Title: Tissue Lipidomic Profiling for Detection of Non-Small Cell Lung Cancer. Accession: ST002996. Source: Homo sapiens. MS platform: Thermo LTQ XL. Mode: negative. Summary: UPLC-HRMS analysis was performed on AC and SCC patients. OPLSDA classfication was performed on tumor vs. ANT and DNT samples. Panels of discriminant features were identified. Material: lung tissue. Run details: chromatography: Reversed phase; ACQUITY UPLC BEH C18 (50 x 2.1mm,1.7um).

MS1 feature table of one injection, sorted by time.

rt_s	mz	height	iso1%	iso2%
826	150.9964	1.8e5	-	-
826	1032.7338	1.5e5	-	-
827	699.4963	2.4e5	-	-
827	1184.3022	2.0e5	118	-
827	729.6424	1.7e5	-	-
827	925.7085	1.3e5	-	-
827	717.5265	1.2e5	-	-
828	726.5439	4.7e5	-	-
828	736.6447	4.7e5	45	-
828	810.6304	3.8e5	-	-
828	214.9242	3.2e5	-	-
828	731.6286	2.4e5	50	-
828	903.7171	2.2e5	-	-
828	734.6271	2.1e5	66	-
828	215.1749	1.8e5	-	-
828	693.1205	1.2e5	-	-
829	648.6178	3.9e5	-	-
829	753.5608	2.5e5	-	-
829	785.6231	2.0e5	-	-
829	1081.7466	1.4e5	-	-
830	786.6226	3.7e5	-	-
830	133.0127	2.1e5	-	-
830	794.5683	1.8e5	-	-
830	211.0351	1.8e5	-	-
830	647.4634	1.5e5	-	-
830	940.6979	1.2e5	-	-
830	789.6345	1.2e5	-	-
832	1183.8081	2.5e5	-	-
832	112.9820	2.2e5	-	-
832	770.6049	1.5e5	-	-
832	1189.7621	1.1e5	-	-
833	796.6235	1.1e5	-	-
833	674.4831	1.0e5	-	-
834	882.7037	4.3e5	79	19
834	671.4657	8.4e4	-	-
835	898.6515	4.7e5	73	-
835	852.6470	4.4e5	58	-
835	1031.7316	1.4e5	-	-
835	803.5624	1.1e5	-	-
835	878.6999	1.0e5	-	-
836	846.6604	5.4e5	-	-
836	864.5672	1.8e5	-	-
836	813.5471	1.2e5	-	-
836	1194.8079	1.2e5	-	-
836	207.9988	1.0e5	-	-
836	831.5960	9.6e4	-	-
836	183.0299	8.1e4	-	-
837	810.6817	4.5e5	62	-
837	665.6273	1.5e5	-	-
837	191.0184	1.2e5	-	-
837	744.5873	8.2e4	-	-
837	155.0083	6.3e4	-	-
839	848.6560	2.4e5	-	-
839	712.6269	2.0e5	-	-
839	1185.7327	8.9e4	-	-
839	119.0064	8.2e4	-	-
839	458.4205	6.8e4	-	-
840	133.9980	4.8e5	-	-
840	684.6047	4.7e5	-	-
840	685.6097	4.0e5	-	-
840	929.6857	3.0e5	37	-
840	847.6603	2.6e5	-	-
840	686.6036	2.5e5	-	-
840	648.6266	2.0e5	-	-
840	664.6227	1.9e5	-	-
840	801.6791	1.8e5	59	-
840	649.6325	1.4e5	-	-
840	135.0183	6.3e4	-	-
841	1007.7302	3.7e5	68	-
841	894.6202	1.8e5	73	-
841	737.6093	1.7e5	-	-
841	813.6849	1.1e5	47	-
841	622.6088	9.0e4	-	-
841	774.5635	7.9e4	-	-
841	851.6703	7.4e4	-	-
842	1033.7461	4.2e5	69	-
842	774.6220	3.6e5	65	-
842	696.6070	2.9e5	-	-
842	950.7201	2.2e5	60	-
842	738.6600	2.2e5	54	-
842	723.6242	1.6e5	-	-
842	137.0229	1.2e5	-	-
843	900.7039	4.6e5	60	28
843	780.6319	2.7e5	47	-
843	634.6121	2.7e5	59	-
843	941.6942	1.7e5	60	-
843	702.6161	1.5e5	41	-
843	905.7307	9.4e4	48	-
843	762.5267	7.8e4	-	-
843	897.7408	7.2e4	-	-
843	123.9004	5.2e4	-	-
843	806.6468	4.7e4	-	-
843	760.5131	4.6e4	-	-
843	207.9749	4.2e4	-	-
844	848.6744	3.6e5	-	-
844	119.0234	8.7e4	-	-
844	648.4686	5.8e4	-	-
844	107.0234	5.1e4	-	-
844	170.1557	4.7e4	-	-
844	115.0383	4.6e4	-	-
845	924.7108	5.5e5	53	29
845	1083.7623	1.1e5	75	-
845	165.0394	1.1e5	-	-
845	223.0272	1.0e5	-	-
845	866.5888	8.3e4	-	-
845	714.5440	7.0e4	-	-
845	239.0587	6.8e4	-	-
845	132.8663	5.5e4	-	-
847	710.6302	3.7e5	-	-
847	1057.7445	1.8e5	-	-
847	136.0137	1.4e5	-	-
847	132.0187	8.8e4	-	-
847	1003.7565	8.4e4	-	-
847	222.0145	8.4e4	-	-
847	977.7404	7.4e4	-	-
847	660.6293	6.4e4	-	-
847	886.5517	6.3e4	-	-
847	311.2013	4.3e4	-	-
847	100.9319	3.4e4	-	-
848	758.6070	4.1e5	58	-
848	814.6299	1.8e5	54	-
848	817.6455	7.7e4	-	-
848	797.6521	7.6e4	-	-
848	700.6006	7.3e4	-	-
848	223.1329	4.9e4	-	-
848	308.0981	4.5e4	-	-
849	778.6153	7.4e4	-	-
849	699.6121	7.3e4	-	-
849	1191.7770	7.0e4	-	-
849	204.0040	5.7e4	-	-
849	747.5639	4.8e4	-	-
849	144.0188	4.5e4	-	-
849	173.1168	4.4e4	-	-
849	735.6258	3.5e4	-	-
850	872.7072	1.3e5	-	-
850	704.6550	1.2e5	42	-
850	1002.7517	1.0e5	-	-
850	792.6114	5.2e4	-	-
850	863.6710	5.1e4	-	-
850	161.9930	5.1e4	-	-
850	338.1967	4.4e4	-	-
850	204.9558	4.3e4	-	-
850	938.6889	3.5e4	-	-
851	836.6521	5.0e5	50	17
851	786.6324	3.8e5	60	-
851	886.6544	1.9e5	70	-
851	1028.7679	1.6e5	56	-
851	952.7354	7.4e4	85	-
851	922.5052	5.6e4	-	-
851	145.0854	5.1e4	-	-
851	131.0697	4.3e4	-	-
852	942.7157	1.3e5	-	-
852	709.6499	1.3e5	-	-
852	979.7545	7.0e4	-	-
852	675.4948	5.8e4	-	-
852	966.7164	5.7e4	-	-
854	683.6367	4.9e5	30	-
854	916.6994	3.7e5	54	18
854	890.6849	2.5e5	55	-
854	751.6232	1.0e5	-	-
854	883.6907	9.5e4	-	-
854	297.2425	4.2e4	-	-
854	707.5919	3.8e4	-	-
855	710.6211	5.2e5	-	-
855	737.6400	2.3e5	-	-
855	876.7229	2.2e5	-	-
855	139.0055	1.7e5	-	-
855	699.6240	8.7e4	-	-
855	914.7388	6.1e4	-	-
856	1059.7613	2.6e5	65	-
856	978.7516	1.3e5	-	-
856	176.0088	1.0e5	-	-
856	674.6445	8.1e4	-	-
856	726.6604	8.0e4	56	-
856	151.9974	6.7e4	-	-
856	837.5463	5.1e4	-	-
856	169.9982	4.4e4	-	-
857	1004.7676	2.3e5	61	-
857	955.7076	2.1e5	47	55
857	764.5968	1.0e5	60	-
857	767.6572	6.4e4	-	-
857	135.9694	5.0e4	-	-
857	208.0252	4.9e4	-	-
857	141.0191	4.7e4	-	-
857	285.2064	4.6e4	-	-
858	173.6598	2.6e5	-	-
858	139.0054	2.0e5	-	-
858	733.6446	1.4e5	-	-
858	798.6367	1.4e5	-	-
858	691.6343	1.2e5	-	-
858	173.9105	1.1e5	-	-
858	827.6981	9.9e4	-	-
858	1048.7595	9.2e4	-	-
858	825.6559	8.8e4	-	-
858	693.6553	8.0e4	-	-
858	824.6531	7.9e4	-	-
858	746.6665	6.0e4	-	-
858	878.7033	5.6e4	-	-
858	157.0492	5.4e4	-	-
858	695.1387	4.1e4	-	-
859	133.9980	4.9e5	-	-
859	983.7307	4.8e5	68	24
859	174.9547	3.8e5	-	-
859	855.6707	3.8e5	-	-
859	738.6621	3.3e5	40	-
859	776.5394	3.1e5	41	-
859	126.9034	2.6e5	-	-
859	809.6145	1.8e5	-	-
859	265.1470	1.2e5	-	-
859	1049.7607	1.1e5	-	-
859	212.0203	9.8e4	-	-
859	943.7176	8.9e4	-	-
859	151.0134	7.5e4	-	-
859	158.9771	7.1e4	-	-
859	288.0717	6.8e4	-	-
859	215.0197	6.7e4	-	-
859	148.0137	6.4e4	-	-
859	185.0806	6.1e4	-	-
859	161.9930	5.3e4	-	-
859	204.9558	5.0e4	-	-
859	151.0385	5.0e4	-	-
859	867.5909	4.7e4	-	-
859	473.2815	4.5e4	-	-
861	115.9191	2.0e5	-	-
861	724.6433	8.3e4	-	-
861	803.5634	5.5e4	-	-
861	188.0201	4.8e4	-	-
861	126.0180	3.5e4	-	-
862	936.7418	8.7e4	-	-
862	1074.7724	6.5e4	-	-
862	121.0391	6.0e4	-	-
862	799.6365	4.9e4	-	-
862	725.5092	3.8e4	-	-
862	774.5635	3.4e4	-	-
862	1189.7618	3.4e4	-	-
863	962.7509	1.9e5	30	-
863	1024.7580	1.1e5	76	-
863	832.6074	1.1e5	-	-
863	1123.7778	8.0e4	55	-
863	187.0248	4.6e4	-	-
863	139.0133	4.5e4	-	-
863	199.0962	3.4e4	-	-
864	884.7186	3.7e5	62	-
864	692.6506	7.4e4	-	-
864	749.6090	6.6e4	-	-
864	173.1169	4.6e4	-	-
864	152.0338	4.2e4	-	-
864	281.2478	3.2e4	-	-
865	158.9740	3.0e5	-	-
865	723.6683	2.6e5	35	-
865	900.6680	2.3e5	50	-
865	203.0199	1.0e5	-	-
865	116.9269	8.9e4	-	-
865	189.0070	8.8e4	-	-
865	1149.7927	5.9e4	-	-
865	119.0064	4.8e4	-	-
865	295.2270	4.2e4	-	-
865	747.5643	3.2e4	-	-
866	666.6388	1.3e5	49	-
866	165.0179	1.1e5	-	-
866	116.0238	7.5e4	-	-
866	1050.7710	6.6e4	92	-
866	582.5092	4.4e4	-	-
866	159.9742	4.2e4	-	-
866	856.5308	3.8e4	-	-
867	1085.7773	1.0e5	93	-
867	998.7475	5.4e4	-	-
867	130.0395	5.0e4	-	-
867	1000.7724	4.5e4	-	-
867	997.7467	4.3e4	-	-
869	686.6223	5.2e5	43	49
869	713.6396	5.1e5	42	12
869	1030.7827	1.0e5	84	-
869	974.7585	6.2e4	-	-
869	109.0027	3.9e4	-	-
869	158.0345	3.7e4	-	-
870	650.6421	9.5e4	-	-
870	777.4593	7.5e4	-	-
870	891.7420	4.8e4	-	-
870	146.0344	4.8e4	-	-
870	184.0139	3.4e4	-	-
871	740.6768	1.2e5	50	-
871	107.0234	5.4e4	-	-
871	901.7399	5.3e4	-	-
871	666.0589	4.8e4	-	-
871	662.6441	4.5e4	-	-
872	698.6212	4.8e5	52	47
872	133.9981	4.6e5	-	-
872	725.6404	3.5e5	35	-
872	876.7057	2.3e5	49	-
872	902.7210	1.7e5	55	-
872	980.7677	1.3e5	63	-
872	943.7164	4.5e4	-	-
872	822.6295	4.4e4	-	-
872	846.6563	4.2e4	-	-
872	772.5487	4.2e4	-	-
872	864.6831	3.6e4	-	-
872	872.6814	3.0e4	-	-
872	112.9976	2.9e4	-	-
873	1006.7816	1.4e5	56	-
873	954.7524	7.5e4	55	-
873	179.0084	6.8e4	-	-
873	159.0298	6.1e4	-	-
873	843.6649	5.4e4	-	-
873	880.6397	5.3e4	-	-
873	995.6649	4.1e4	-	-
873	680.5740	2.9e4	-	-
873	122.0344	2.7e4	-	-
874	786.6369	1.6e5	40	-
874	847.6570	1.3e5	70	-
874	1061.7759	1.1e5	72	-
874	928.7346	5.9e4	-	-
874	227.0201	4.0e4	-	-
874	658.5723	4.0e4	-	-
874	797.6509	3.8e4	-	-
874	215.9927	2.8e4	-	-
876	299.2585	3.5e4	-	-
876	247.0352	3.2e4	-	-
877	985.7466	5.6e5	65	-
877	706.6695	7.9e4	55	-
877	177.0040	3.6e4	-	-
877	982.7806	3.5e4	-	-
877	163.0387	3.1e4	-	-
878	988.7728	3.7e5	-	-
878	1015.7907	1.6e5	-	-
878	959.7307	1.1e5	-	-
878	136.8901	8.6e4	-	-
878	748.6426	5.1e4	-	-
878	1079.7498	4.6e4	76	-
878	1076.7868	3.5e4	-	-
879	918.7152	1.1e5	71	26
879	944.7315	9.1e4	59	-
879	844.6424	3.1e4	-	-
879	922.6569	3.1e4	-	-
880	727.6510	4.2e4	-	-
880	779.6544	4.0e4	-	-
880	1105.7656	3.6e4	-	-
882	1026.7735	3.2e5	66	24
882	711.6684	1.2e5	-	-
882	938.7577	1.2e5	60	25
882	1063.7913	4.3e4	81	-
882	700.4996	3.8e4	-	-
882	1049.7588	3.2e4	-	-
882	153.0291	2.7e4	-	-
883	989.7762	2.1e5	49	25
883	964.7728	1.1e5	62	-
883	1052.7889	8.0e4	65	-
883	256.9544	7.7e4	-	-
883	826.6685	5.3e4	-	-
883	387.1135	4.7e4	-	-
883	225.0117	4.2e4	-	-
884	790.6531	5.1e5	47	14
884	739.6562	2.7e5	54	-
884	1087.7938	4.2e4	71	-
884	133.0392	3.7e4	-	-
884	163.0248	3.6e4	-	-
884	217.0473	2.7e4	-	-
885	715.6383	6.3e4	-	-
885	179.0448	5.6e4	-	-
885	1151.8099	4.9e4	92	-
886	985.7952	8.6e4	63	-
886	694.6687	8.0e4	-	-
886	1011.8110	7.3e4	74	-
886	999.7621	4.9e4	62	-
886	805.5771	3.3e4	-	-
888	164.9927	1.0e5	-	-
888	722.4695	5.0e4	87	-
888	1033.8024	4.9e4	-	-
888	1025.7762	4.1e4	-	-
888	206.8498	3.6e4	-	-
889	214.8503	2.6e4	-	-
890	248.9596	2.0e5	-	-
890	180.8582	9.9e4	-	-
890	299.9183	8.0e4	-	-
890	170.8319	7.0e4	-	-
890	174.8596	6.6e4	-	-
890	862.6848	6.3e4	80	-
890	212.8485	6.3e4	-	-
890	178.8577	6.1e4	-	-
890	407.1679	5.0e4	-	-
890	168.8349	4.6e4	-	-
890	295.0640	4.1e4	-	-
890	195.0239	3.9e4	-	-
890	377.0849	3.8e4	-	-
890	182.8602	3.7e4	-	-
890	179.8590	3.7e4	-	-
890	308.0981	3.6e4	-	-
890	208.8477	2.7e4	-	-
891	134.8931	2.7e5	-	-
891	139.0055	1.9e5	-	-
891	468.1347	8.4e4	-	-
891	1008.7991	8.3e4	78	-
891	180.9719	7.1e4	-	-
891	177.8586	7.0e4	-	-
891	210.8476	4.5e4	-	-
891	152.0086	4.4e4	-	-
891	176.8576	4.3e4	-	-
891	197.9620	4.2e4	-	-
891	209.8487	3.6e4	-	-
891	182.8553	2.8e4	-	-
